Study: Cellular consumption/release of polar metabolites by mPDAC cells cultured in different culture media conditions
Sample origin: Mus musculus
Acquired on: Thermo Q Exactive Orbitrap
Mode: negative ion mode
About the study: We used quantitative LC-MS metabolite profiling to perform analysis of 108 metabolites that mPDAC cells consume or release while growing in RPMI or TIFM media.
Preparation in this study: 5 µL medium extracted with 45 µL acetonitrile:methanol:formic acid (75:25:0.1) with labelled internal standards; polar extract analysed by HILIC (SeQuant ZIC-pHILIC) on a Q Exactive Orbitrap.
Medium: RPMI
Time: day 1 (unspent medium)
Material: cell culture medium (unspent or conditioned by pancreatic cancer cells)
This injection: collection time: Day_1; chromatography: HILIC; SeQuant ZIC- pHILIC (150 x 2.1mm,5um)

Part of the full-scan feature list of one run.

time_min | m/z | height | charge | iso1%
7.97 | 288.023 | 1.7e5 | - | -
7.97 | 293.040 | 5.2e4 | - | -
7.97 | 210.046 | 2.9e4 | - | -
7.97 | 638.143 | 2.8e4 | - | -
7.99 | 244.966 | 3.6e4 | - | -
7.99 | 105.003 | 3.4e4 | - | -
7.99 | 164.037 | 2.9e4 | - | -
7.99 | 180.099 | 2.6e4 | - | -
7.99 | 187.063 | 2.4e4 | - | -
7.99 | 145.052 | 1.8e4 | - | -
8.01 | 416.009 | 9.8e4 | - | -
8.01 | 433.198 | 4.3e4 | - | -
8.01 | 290.090 | 3.7e4 | - | -
8.01 | 162.962 | 3.6e4 | - | -
8.01 | 415.012 | 3.0e4 | - | -
8.01 | 302.674 | 2.2e4 | - | -
8.02 | 301.127 | 1.0e5 | - | -
8.02 | 339.031 | 9.2e4 | - | -
8.02 | 276.014 | 6.7e4 | - | -
8.02 | 325.187 | 5.1e4 | - | -
8.02 | 115.004 | 3.7e4 | - | -
8.02 | 114.935 | 3.5e4 | - | -
8.02 | 359.980 | 3.2e4 | - | -
8.02 | 338.189 | 2.8e4 | - | -
8.02 | 289.108 | 2.2e4 | - | -
8.02 | 143.072 | 2.2e4 | - | -
8.04 | 276.160 | 1.5e5 | - | -
8.04 | 74.024 | 8.8e4 | - | -
8.04 | 495.118 | 5.7e4 | - | -
8.04 | 80.966 | 3.3e4 | - | -
8.04 | 94.985 | 3.2e4 | - | -
8.06 | 164.075 | 2.0e5 | - | -
8.06 | 96.010 | 9.7e4 | - | -
8.06 | 118.070 | 8.0e4 | - | -
8.06 | 77.015 | 6.2e4 | - | -
8.06 | 290.140 | 4.9e4 | - | -
8.06 | 135.031 | 3.8e4 | - | -
8.06 | 360.014 | 3.7e4 | - | -
8.08 | 285.123 | 1.4e5 | - | -
8.08 | 282.036 | 8.6e4 | - | -
8.08 | 117.930 | 8.6e4 | - | -
8.08 | 140.073 | 6.9e4 | - | -
8.08 | 80.917 | 5.9e4 | - | -
8.08 | 502.107 | 4.8e4 | - | -
8.08 | 128.691 | 4.7e4 | - | -
8.10 | 156.093 | 1.3e5 | - | -
8.10 | 261.053 | 9.7e4 | - | -
8.10 | 335.149 | 8.2e4 | - | -
8.10 | 262.051 | 7.4e4 | - | -
8.10 | 120.067 | 7.3e4 | - | -
8.10 | 293.178 | 6.6e4 | - | -
8.10 | 340.929 | 6.2e4 | - | -
8.10 | 245.160 | 4.5e4 | - | -
8.10 | 144.137 | 4.2e4 | - | -
8.10 | 89.206 | 3.7e4 | - | -
8.12 | 236.006 | 2.1e5 | - | -
8.12 | 218.054 | 2.0e5 | - | -
8.12 | 198.036 | 1.7e5 | - | -
8.12 | 156.055 | 1.6e5 | - | -
8.12 | 424.130 | 1.5e5 | - | -
8.12 | 240.062 | 1.5e5 | - | -
8.12 | 417.141 | 1.2e5 | - | -
8.12 | 343.134 | 1.2e5 | - | -
8.12 | 157.084 | 1.2e5 | - | -
8.12 | 222.052 | 9.1e4 | - | -
8.12 | 350.362 | 8.5e4 | - | -
8.12 | 159.529 | 7.0e4 | - | -
8.12 | 238.130 | 5.9e4 | - | -
8.12 | 152.923 | 5.3e4 | - | -
8.12 | 92.471 | 5.3e4 | - | -
8.12 | 107.594 | 4.8e4 | - | -
8.12 | 108.137 | 4.6e4 | - | -
8.12 | 75.477 | 4.1e4 | - | -
8.12 | 141.648 | 3.6e4 | - | -
8.12 | 85.250 | 3.2e4 | - | -
8.14 | 136.053 | 2.2e5 | - | -
8.14 | 118.042 | 2.0e5 | - | -
8.14 | 132.031 | 1.8e5 | - | -
8.14 | 154.063 | 1.5e5 | - | -
8.14 | 638.127 | 1.5e5 | - | -
8.14 | 184.063 | 1.2e5 | - | -
8.14 | 163.114 | 8.4e4 | - | -
8.14 | 147.031 | 8.2e4 | - | -
8.14 | 340.029 | 6.6e4 | - | -
8.14 | 89.044 | 6.1e4 | - | -
8.14 | 287.174 | 5.4e4 | - | -
8.14 | 237.872 | 5.1e4 | - | -
8.14 | 336.151 | 4.9e4 | - | -
8.14 | 85.169 | 4.6e4 | - | -
8.14 | 85.193 | 4.5e4 | - | -
8.14 | 194.060 | 4.5e4 | - | -
8.14 | 74.219 | 4.4e4 | - | -
8.14 | 109.795 | 4.4e4 | - | -
8.14 | 234.057 | 4.1e4 | - | -
8.14 | 264.921 | 3.8e4 | - | -
8.16 | 80.289 | 2.1e5 | - | -
8.16 | 157.086 | 1.8e5 | - | -
8.16 | 159.534 | 1.5e5 | - | -
8.16 | 123.049 | 1.3e5 | - | -
8.16 | 477.241 | 1.3e5 | - | -
8.16 | 91.949 | 8.6e4 | - | -
8.16 | 154.072 | 7.9e4 | - | -
8.16 | 159.594 | 6.9e4 | - | -
8.16 | 384.522 | 6.7e4 | - | -
8.16 | 241.096 | 6.6e4 | - | -
8.16 | 165.601 | 6.3e4 | - | -
8.16 | 188.418 | 6.3e4 | - | -
8.16 | 192.244 | 6.3e4 | - | -
8.16 | 184.704 | 6.1e4 | - | -
8.16 | 113.226 | 5.8e4 | - | -
8.16 | 136.087 | 5.5e4 | - | -
8.16 | 98.806 | 5.2e4 | - | -
8.16 | 197.526 | 5.0e4 | - | -
8.16 | 97.521 | 5.0e4 | - | -
8.16 | 344.130 | 4.9e4 | - | -
8.16 | 119.946 | 4.8e4 | - | -
8.16 | 261.086 | 4.8e4 | - | -
8.16 | 104.413 | 4.8e4 | - | -
8.16 | 146.692 | 4.7e4 | - | -
8.16 | 115.968 | 4.7e4 | - | -
8.16 | 89.206 | 4.6e4 | - | -
8.16 | 138.020 | 4.4e4 | - | -
8.16 | 117.436 | 4.3e4 | - | -
8.16 | 116.036 | 4.3e4 | - | -
8.16 | 94.773 | 4.3e4 | - | -
8.16 | 506.354 | 4.2e4 | - | -
8.16 | 256.746 | 4.2e4 | - | -
8.16 | 102.876 | 4.1e4 | - | -
8.16 | 206.109 | 3.8e4 | - | -
8.16 | 87.592 | 3.6e4 | - | -
8.16 | 74.224 | 3.6e4 | - | -
8.16 | 74.212 | 3.4e4 | - | -
8.18 | 74.024 | 2.1e5 | - | -
8.18 | 312.162 | 1.4e5 | - | -
8.18 | 188.094 | 1.2e5 | - | -
8.18 | 92.470 | 6.8e4 | - | -
8.18 | 294.402 | 6.6e4 | - | -
8.18 | 80.040 | 6.3e4 | - | -
8.18 | 423.932 | 6.3e4 | - | -
8.18 | 282.002 | 6.3e4 | - | -
8.18 | 484.228 | 6.3e4 | - | -
8.18 | 436.949 | 6.2e4 | - | -
8.18 | 294.399 | 6.2e4 | - | -
8.18 | 138.971 | 6.2e4 | - | -
8.18 | 137.987 | 6.1e4 | - | -
8.18 | 395.754 | 5.8e4 | - | -
8.18 | 99.418 | 5.5e4 | - | -
8.18 | 137.968 | 5.4e4 | - | -
8.18 | 753.654 | 5.4e4 | - | -
8.18 | 411.495 | 5.3e4 | - | -
8.18 | 176.458 | 5.1e4 | - | -
8.18 | 133.993 | 5.0e4 | - | -
8.18 | 128.692 | 4.9e4 | - | -
8.18 | 115.004 | 4.8e4 | - | -
8.18 | 221.007 | 4.8e4 | - | -
8.18 | 211.733 | 4.6e4 | - | -
8.18 | 130.846 | 4.4e4 | - | -
8.18 | 85.251 | 4.2e4 | - | -
8.18 | 81.553 | 3.9e4 | - | -
8.18 | 74.214 | 3.9e4 | - | -
8.18 | 74.843 | 3.8e4 | - | -
8.18 | 115.935 | 3.7e4 | - | -
8.18 | 103.898 | 3.4e4 | - | -
8.18 | 84.870 | 3.2e4 | - | -
8.18 | 71.795 | 3.1e4 | - | -
8.18 | 74.531 | 3.1e4 | - | -
8.20 | 381.119 | 1.4e5 | - | -
8.20 | 523.371 | 9.7e4 | - | -
8.20 | 335.026 | 9.2e4 | - | -
8.20 | 250.850 | 7.9e4 | - | -
8.20 | 168.752 | 6.5e4 | - | -
8.20 | 301.903 | 5.7e4 | - | -
8.20 | 162.539 | 5.5e4 | - | -
8.20 | 82.637 | 5.2e4 | - | -
8.20 | 216.295 | 5.1e4 | - | -
8.20 | 76.040 | 4.9e4 | - | -
8.20 | 173.090 | 4.9e4 | - | -
8.20 | 78.766 | 4.7e4 | - | -
8.20 | 218.072 | 4.4e4 | - | -
8.20 | 85.183 | 4.3e4 | - | -
8.20 | 329.088 | 4.2e4 | - | -
8.20 | 81.197 | 3.9e4 | - | -
8.20 | 98.793 | 3.9e4 | - | -
8.20 | 271.322 | 3.7e4 | - | -
8.20 | 72.690 | 3.7e4 | - | -
8.20 | 93.443 | 3.7e4 | - | -
8.20 | 121.235 | 3.5e4 | - | -
8.20 | 74.197 | 3.4e4 | - | -
8.20 | 97.989 | 3.2e4 | - | -
8.22 | 394.213 | 2.2e5 | - | -
8.22 | 159.536 | 1.6e5 | - | -
8.22 | 273.103 | 1.5e5 | - | -
8.22 | 383.126 | 1.0e5 | - | -
8.22 | 96.985 | 1.0e5 | - | -
8.22 | 191.053 | 9.9e4 | - | -
8.22 | 319.144 | 7.1e4 | - | -
8.22 | 469.737 | 7.0e4 | - | -
8.22 | 257.005 | 6.3e4 | - | -
8.22 | 256.742 | 5.7e4 | - | -
8.22 | 121.884 | 5.4e4 | - | -
8.22 | 205.874 | 5.2e4 | - | -
8.22 | 340.551 | 5.1e4 | - | -
8.22 | 325.187 | 4.9e4 | - | -
8.22 | 150.204 | 4.8e4 | - | -
8.22 | 74.208 | 4.2e4 | - | -
8.22 | 115.955 | 4.1e4 | - | -
8.22 | 88.793 | 3.7e4 | - | -
8.22 | 360.115 | 3.7e4 | - | -
8.22 | 98.771 | 3.6e4 | - | -
8.22 | 91.041 | 3.5e4 | - | -
8.22 | 123.869 | 3.1e4 | - | -
8.22 | 90.031 | 2.8e4 | - | -
8.24 | 359.137 | 1.6e5 | - | -
8.24 | 105.020 | 1.1e5 | - | -
8.24 | 202.050 | 1.1e5 | - | -
8.24 | 269.096 | 8.2e4 | - | -
8.24 | 166.995 | 6.7e4 | - | -
8.24 | 85.185 | 5.3e4 | - | -
8.24 | 423.942 | 4.9e4 | - | -
8.24 | 115.004 | 4.8e4 | - | -
8.24 | 98.799 | 4.6e4 | - | -
8.24 | 108.137 | 4.5e4 | - | -
8.24 | 216.297 | 4.0e4 | - | -
8.24 | 74.203 | 3.4e4 | - | -
8.24 | 89.206 | 3.3e4 | - | -
8.26 | 156.061 | 2.1e5 | - | -
8.26 | 156.096 | 1.4e5 | - | -
8.26 | 321.098 | 8.1e4 | - | -
8.28 | 242.043 | 8.7e4 | - | -
8.28 | 398.133 | 6.9e4 | - | -
8.28 | 502.107 | 5.0e4 | - | -
8.28 | 115.922 | 4.1e4 | - | -
8.30 | 225.073 | 4.9e4 | - | -
8.30 | 304.018 | 3.7e4 | - | -
8.30 | 123.990 | 2.5e4 | - | -
8.32 | 503.104 | 1.0e5 | - | -
8.32 | 156.055 | 7.8e4 | - | -
8.32 | 424.054 | 7.0e4 | - | -
8.32 | 189.078 | 6.9e4 | - | -
8.32 | 495.118 | 6.5e4 | - | -
8.32 | 360.014 | 3.4e4 | - | -
8.32 | 114.935 | 2.7e4 | - | -
8.32 | 137.037 | 1.7e4 | - | -
8.34 | 94.978 | 1.0e5 | - | -
8.34 | 384.167 | 4.5e4 | - | -
8.34 | 359.980 | 4.0e4 | - | -
8.34 | 468.257 | 3.4e4 | - | -
8.36 | 354.035 | 2.1e5 | 1 | 15
8.36 | 102.057 | 1.1e5 | - | -
8.36 | 215.094 | 4.3e4 | - | -
8.36 | 115.004 | 3.9e4 | - | -
8.36 | 418.007 | 3.0e4 | - | -
8.36 | 297.155 | 2.7e4 | - | -
8.36 | 339.203 | 2.6e4 | - | -
8.38 | 311.171 | 6.6e4 | - | -
8.38 | 415.013 | 5.3e4 | - | -
8.38 | 137.941 | 4.3e4 | - | -
8.38 | 401.046 | 3.1e4 | - | -
8.38 | 191.021 | 2.4e4 | - | -
8.38 | 127.949 | 2.3e4 | - | -
8.40 | 294.024 | 5.9e4 | - | -
8.40 | 493.987 | 3.7e4 | - | -
8.40 | 227.131 | 2.8e4 | - | -
8.40 | 258.003 | 2.8e4 | - | -
8.42 | 416.009 | 2.1e5 | 1 | 18
8.42 | 195.907 | 1.9e5 | - | -
8.42 | 276.013 | 1.2e5 | - | -
8.42 | 192.913 | 7.1e4 | - | -
8.42 | 135.046 | 6.7e4 | - | -
8.42 | 172.966 | 3.2e4 | - | -
8.42 | 302.675 | 2.8e4 | - | -
8.42 | 105.003 | 2.7e4 | - | -
8.42 | 91.031 | 2.7e4 | - | -
8.42 | 432.012 | 2.5e4 | - | -
8.42 | 160.951 | 2.0e4 | - | -
8.44 | 135.946 | 1.1e5 | - | -
8.44 | 242.105 | 5.7e4 | - | -
8.44 | 350.863 | 5.2e4 | 1 | 30
8.44 | 511.998 | 4.2e4 | 1 | 32
8.44 | 172.951 | 4.0e4 | - | -
8.44 | 362.061 | 3.2e4 | - | -
8.44 | 412.094 | 2.2e4 | - | -
8.44 | 184.038 | 2.0e4 | - | -
8.46 | 196.905 | 5.9e4 | - | -
8.46 | 94.973 | 4.1e4 | - | -
8.46 | 136.044 | 2.9e4 | - | -
8.46 | 406.905 | 2.6e4 | - | -
8.46 | 485.137 | 2.5e4 | - | -
8.46 | 87.977 | 1.8e4 | - | -
8.48 | 94.978 | 9.2e4 | - | -
8.48 | 215.058 | 2.7e4 | - | -
8.48 | 349.727 | 2.2e4 | - | -
8.48 | 141.925 | 2.1e4 | - | -
8.48 | 292.202 | 2.0e4 | - | -
8.48 | 307.020 | 1.9e4 | - | -
8.50 | 211.051 | 9.2e4 | - | -
8.50 | 118.052 | 1.7e4 | - | -
8.52 | 411.093 | 1.0e5 | - | -
8.52 | 273.885 | 5.7e4 | - | -
8.52 | 302.003 | 4.5e4 | - | -
8.52 | 335.027 | 2.6e4 | - | -
8.52 | 489.071 | 1.9e4 | - | -
8.54 | 115.004 | 3.8e4 | - | -
8.54 | 358.883 | 3.6e4 | - | -
8.54 | 186.108 | 2.8e4 | - | -
8.54 | 385.017 | 2.2e4 | - | -
8.56 | 292.894 | 9.7e4 | - | -
8.56 | 94.984 | 9.3e4 | - | -
8.56 | 136.045 | 5.4e4 | - | -
8.56 | 159.533 | 4.1e4 | - | -
8.56 | 638.120 | 3.1e4 | - | -
8.56 | 283.032 | 2.6e4 | - | -
8.56 | 188.114 | 2.5e4 | - | -
8.56 | 662.400 | 2.2e4 | - | -
8.56 | 270.891 | 1.9e4 | - | -
8.58 | 234.923 | 8.6e4 | - | -
8.60 | 188.941 | 1.0e5 | - | -
8.60 | 184.090 | 4.9e4 | - | -
8.60 | 113.025 | 3.8e4 | - | -
8.60 | 124.002 | 3.0e4 | - | -
8.60 | 140.979 | 2.5e4 | - | -
8.62 | 179.058 | 1.3e5 | - | -
8.62 | 361.010 | 6.6e4 | - | -
8.62 | 286.060 | 5.2e4 | - | -
8.62 | 159.042 | 5.1e4 | - | -
8.62 | 172.952 | 4.8e4 | - | -
8.62 | 312.901 | 4.6e4 | - | -
8.62 | 120.058 | 4.1e4 | - | -
8.62 | 434.030 | 2.9e4 | - | -
8.62 | 499.152 | 2.1e4 | - | -
8.62 | 86.000 | 2.0e4 | - | -
8.62 | 119.082 | 1.9e4 | - | -
8.62 | 190.074 | 1.8e4 | - | -
8.64 | 89.025 | 5.9e4 | - | -
8.64 | 356.053 | 4.8e4 | - | -
8.64 | 242.053 | 4.5e4 | - | -
8.64 | 290.896 | 2.5e4 | - | -
8.64 | 199.956 | 2.5e4 | - | -
8.64 | 233.976 | 2.1e4 | - | -
8.64 | 668.023 | 1.9e4 | - | -
8.64 | 138.041 | 1.8e4 | - | -
8.64 | 94.971 | 1.7e4 | - | -
8.66 | 542.034 | 4.6e4 | - | -
8.66 | 172.967 | 3.7e4 | - | -
8.66 | 334.994 | 3.4e4 | - | -
8.66 | 349.121 | 3.1e4 | - | -
8.66 | 71.014 | 2.5e4 | - | -
8.66 | 149.996 | 2.3e4 | - | -
8.66 | 300.103 | 2.1e4 | - | -
8.66 | 438.988 | 2.1e4 | - | -
8.66 | 163.989 | 1.9e4 | - | -
8.66 | 447.177 | 1.8e4 | - | -
8.68 | 308.997 | 1.1e5 | - | -
8.68 | 313.011 | 6.4e4 | - | -
8.68 | 421.001 | 4.1e4 | - | -
8.68 | 274.882 | 3.6e4 | - | -
8.68 | 326.143 | 3.6e4 | - | -
8.68 | 339.007 | 3.4e4 | - | -
8.68 | 182.079 | 3.0e4 | - | -
8.68 | 386.975 | 2.7e4 | - | -
8.68 | 316.983 | 2.5e4 | - | -
8.68 | 130.015 | 2.4e4 | - | -
8.68 | 77.970 | 2.0e4 | - | -
8.68 | 436.861 | 1.9e4 | - | -
8.68 | 200.953 | 1.8e4 | - | -
8.70 | 164.040 | 1.5e5 | - | -
8.70 | 200.058 | 7.1e4 | - | -
8.70 | 236.955 | 5.6e4 | - | -
8.70 | 155.948 | 4.6e4 | - | -
8.70 | 184.969 | 4.3e4 | - | -
8.70 | 156.945 | 4.1e4 | - | -
8.70 | 143.036 | 3.7e4 | - | -
8.70 | 171.053 | 2.5e4 | - | -
8.70 | 104.004 | 2.4e4 | - | -
8.70 | 145.985 | 2.2e4 | - | -
8.70 | 196.911 | 1.8e4 | - | -
8.72 | 96.010 | 7.6e4 | - | -
8.72 | 106.070 | 3.4e4 | - | -
8.72 | 326.094 | 2.2e4 | - | -
8.72 | 204.915 | 2.1e4 | - | -
8.72 | 297.919 | 1.9e4 | - | -
8.72 | 159.595 | 1.8e4 | - | -
8.74 | 313.933 | 1.2e5 | - | -
8.74 | 338.006 | 8.9e4 | - | -
8.74 | 115.034 | 7.0e4 | - | -
8.74 | 228.934 | 6.8e4 | - | -
8.74 | 277.966 | 5.5e4 | - | -
8.74 | 296.085 | 5.3e4 | - | -
8.74 | 134.974 | 3.7e4 | - | -
8.74 | 220.938 | 3.2e4 | - | -
8.74 | 175.956 | 3.2e4 | - | -
8.74 | 133.015 | 2.8e4 | - | -
8.76 | 233.926 | 1.4e5 | 1 | 11
8.76 | 174.963 | 8.4e4 | - | -
8.76 | 311.904 | 7.6e4 | - | -
8.76 | 237.952 | 4.3e4 | - | -
8.76 | 121.030 | 2.5e4 | - | -
8.76 | 314.933 | 2.3e4 | - | -
8.76 | 238.110 | 2.1e4 | - | -
8.76 | 116.960 | 2.0e4 | - | -
